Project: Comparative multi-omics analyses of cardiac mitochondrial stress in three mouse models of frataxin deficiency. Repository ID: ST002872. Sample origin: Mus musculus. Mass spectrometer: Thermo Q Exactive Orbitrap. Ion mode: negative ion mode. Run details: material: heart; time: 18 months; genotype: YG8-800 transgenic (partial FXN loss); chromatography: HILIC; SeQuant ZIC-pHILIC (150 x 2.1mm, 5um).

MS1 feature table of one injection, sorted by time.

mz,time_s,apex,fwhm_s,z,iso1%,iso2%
106.017,1142,2.5e5,7,-,-,-
90.010,1142,2.4e5,16,-,-,-
94.041,1142,2.1e5,15,-,-,-
163.026,1142,1.7e5,14,-,-,-
197.057,1142,1.5e5,24,-,-,-
222.088,1142,1.3e5,12,-,-,-
239.078,1142,1.2e5,12,-,-,-
140.054,1142,1.2e5,16,-,-,-
226.047,1142,1.1e5,24,-,-,-
105.009,1142,1.1e5,17,-,-,-
124.060,1142,1.0e5,14,-,-,-
167.065,1142,1.0e5,15,-,-,-
156.050,1142,9.9e4,22,-,-,-
107.997,1142,9.4e4,29,-,-,-
106.049,1142,9.3e4,14,-,-,-
220.073,1142,9.0e4,14,-,-,-
172.073,1142,8.4e4,14,-,-,-
199.047,1142,8.3e4,20,-,-,-
152.010,1142,8.0e4,22,-,-,-
184.073,1144,3.0e5,14,-,-,-
195.052,1144,2.9e5,14,-,-,-
138.020,1144,2.6e5,24,-,-,-
80.025,1144,2.5e5,15,-,-,-
112.015,1144,2.5e5,24,-,-,-
114.031,1144,2.5e5,22,-,-,-
122.000,1144,2.0e5,24,-,-,-
109.015,1144,1.9e5,22,-,-,-
118.005,1144,1.8e5,15,-,-,-
122.044,1144,1.8e5,12,-,-,-
124.028,1144,1.3e5,24,-,-,-
144.020,1144,1.3e5,12,-,-,-
106.005,1144,1.2e5,21,-,-,-
85.029,1144,1.2e5,25,-,-,-
141.050,1144,1.1e5,12,-,-,-
213.063,1144,1.0e5,15,-,-,-
208.084,1144,9.2e4,17,-,-,-
80.014,1144,8.8e4,12,-,-,-
178.044,1144,8.0e4,9,-,-,-
140.010,1144,7.2e4,20,-,-,-
83.001,1145,3.0e5,24,-,-,-
100.999,1145,2.5e5,25,-,-,-
80.002,1145,2.0e5,30,-,-,-
158.046,1145,1.6e5,24,-,-,-
225.063,1145,1.5e5,14,-,-,-
104.035,1145,1.5e5,16,-,-,-
77.014,1145,1.3e5,14,-,-,-
133.025,1145,9.6e4,20,-,-,-
211.047,1145,9.5e4,22,-,-,-
103.018,1145,9.4e4,22,-,-,-
110.000,1145,9.1e4,28,-,-,-
79.030,1146,1.9e5,12,-,-,-
151.026,1146,1.9e5,24,-,-,-
112.023,1146,1.7e5,24,-,-,-
233.068,1146,1.5e5,12,-,-,-
198.088,1146,1.5e5,12,-,-,-
181.037,1146,1.5e5,24,-,-,-
99.056,1146,1.4e5,12,-,-,-
144.041,1146,1.4e5,24,-,-,-
187.072,1146,1.4e5,14,-,-,-
253.058,1146,1.3e5,14,-,-,-
170.065,1146,1.2e5,12,-,-,-
228.063,1146,1.2e5,22,-,-,-
101.983,1146,1.2e5,16,-,-,-
215.042,1146,1.2e5,24,-,-,-
234.063,1146,1.2e5,10,-,-,-
267.073,1146,1.1e5,11,-,-,-
247.084,1146,9.7e4,17,-,-,-
137.024,1146,7.5e4,5,-,-,-
189.042,1147,3.0e5,11,-,-,-
192.041,1147,2.9e5,15,-,-,-
153.067,1147,2.8e5,12,-,-,-
198.052,1147,2.7e5,24,-,-,-
183.077,1147,2.7e5,12,-,-,-
128.046,1147,2.7e5,15,-,-,-
181.073,1147,2.7e5,12,-,-,-
185.057,1147,2.6e5,15,-,-,-
81.046,1147,2.6e5,11,-,-,-
145.025,1147,2.5e5,25,-,-,-
217.073,1147,2.5e5,11,-,-,-
85.041,1147,2.5e5,14,-,-,-
223.084,1147,2.5e5,12,-,-,-
135.068,1147,2.4e5,12,-,-,-
142.062,1147,2.3e5,12,-,-,-
206.068,1147,2.2e5,12,-,-,-
158.036,1147,2.2e5,12,-,-,-
163.051,1147,2.2e5,12,-,-,-
210.088,1147,2.1e5,11,-,-,-
176.058,1147,2.1e5,12,-,-,-
181.062,1147,2.1e5,14,-,-,-
160.063,1147,2.0e5,11,-,-,-
158.057,1147,1.9e5,12,-,-,-
235.084,1147,1.8e5,12,-,-,-
197.068,1147,1.7e5,12,-,-,-
172.052,1147,1.7e5,14,-,-,-
186.052,1147,1.6e5,15,-,-,-
174.031,1147,1.6e5,12,-,-,-
219.052,1147,1.6e5,12,-,-,-
204.052,1147,1.6e5,12,-,-,-
147.056,1147,1.5e5,11,-,-,-
171.077,1147,1.5e5,12,-,-,-
129.067,1147,1.5e5,12,-,-,-
200.068,1147,1.4e5,15,-,-,-
211.084,1147,1.4e5,14,-,-,-
188.046,1147,1.4e5,12,-,-,-
215.057,1147,1.4e5,11,-,-,-
199.072,1147,1.4e5,12,-,-,-
194.068,1147,1.3e5,12,-,-,-
226.083,1147,1.3e5,12,-,-,-
250.094,1147,1.2e5,11,-,-,-
147.020,1147,1.2e5,12,-,-,-
248.079,1147,1.2e5,12,-,-,-
151.070,1147,1.2e5,11,-,-,-
237.063,1147,1.2e5,12,-,-,-
260.079,1147,1.2e5,14,-,-,-
145.062,1147,1.1e5,15,-,-,-
216.052,1147,1.1e5,14,-,-,-
205.037,1147,1.1e5,12,-,-,-
222.063,1147,1.1e5,14,-,-,-
119.061,1147,1.1e5,10,-,-,-
201.042,1147,1.1e5,16,-,-,-
192.053,1147,1.0e5,12,-,-,-
89.014,1147,1.0e5,12,-,-,-
226.073,1147,1.0e5,6,-,-,-
249.063,1147,1.0e5,16,-,-,-
242.068,1147,1.0e5,10,-,-,-
262.094,1147,1.0e5,10,-,-,-
162.042,1147,1.0e5,15,-,-,-
259.095,1147,9.9e4,7,-,-,-
253.094,1147,9.4e4,6,-,-,-
204.078,1147,9.3e4,10,-,-,-
229.073,1147,9.3e4,11,-,-,-
208.036,1147,8.9e4,22,-,-,-
169.073,1147,8.8e4,14,-,-,-
215.068,1147,8.5e4,17,-,-,-
107.061,1147,8.4e4,14,-,-,-
96.045,1147,8.3e4,25,-,-,-
246.063,1147,7.8e4,11,-,-,-
87.045,1147,7.2e4,15,-,-,-
168.078,1149,2.9e5,12,-,-,-
218.068,1149,2.9e5,11,-,-,-
159.031,1149,2.8e5,12,-,-,-
207.089,1149,2.7e5,12,-,-,-
174.067,1149,2.5e5,11,-,-,-
164.083,1149,2.5e5,9,-,-,-
230.068,1149,2.3e5,11,-,-,-
232.084,1149,2.3e5,11,-,-,-
191.094,1149,2.1e5,11,-,-,-
204.089,1149,1.9e5,10,-,-,-
126.056,1149,1.9e5,12,-,-,-
220.084,1149,1.8e5,11,-,-,-
142.041,1149,1.7e5,14,-,-,-
200.058,1149,1.7e5,11,-,-,-
126.067,1149,1.6e5,12,-,-,-
199.062,1149,1.5e5,11,-,-,-
185.047,1149,1.3e5,14,-,-,-
246.100,1149,1.2e5,10,-,-,-
143.036,1149,1.2e5,11,-,-,-
170.046,1149,1.1e5,12,-,-,-
237.099,1149,1.0e5,14,-,-,-
156.078,1149,1.0e5,10,-,-,-
234.099,1149,9.7e4,11,-,-,-
186.041,1149,8.8e4,15,-,-,-
221.104,1149,8.3e4,9,-,-,-
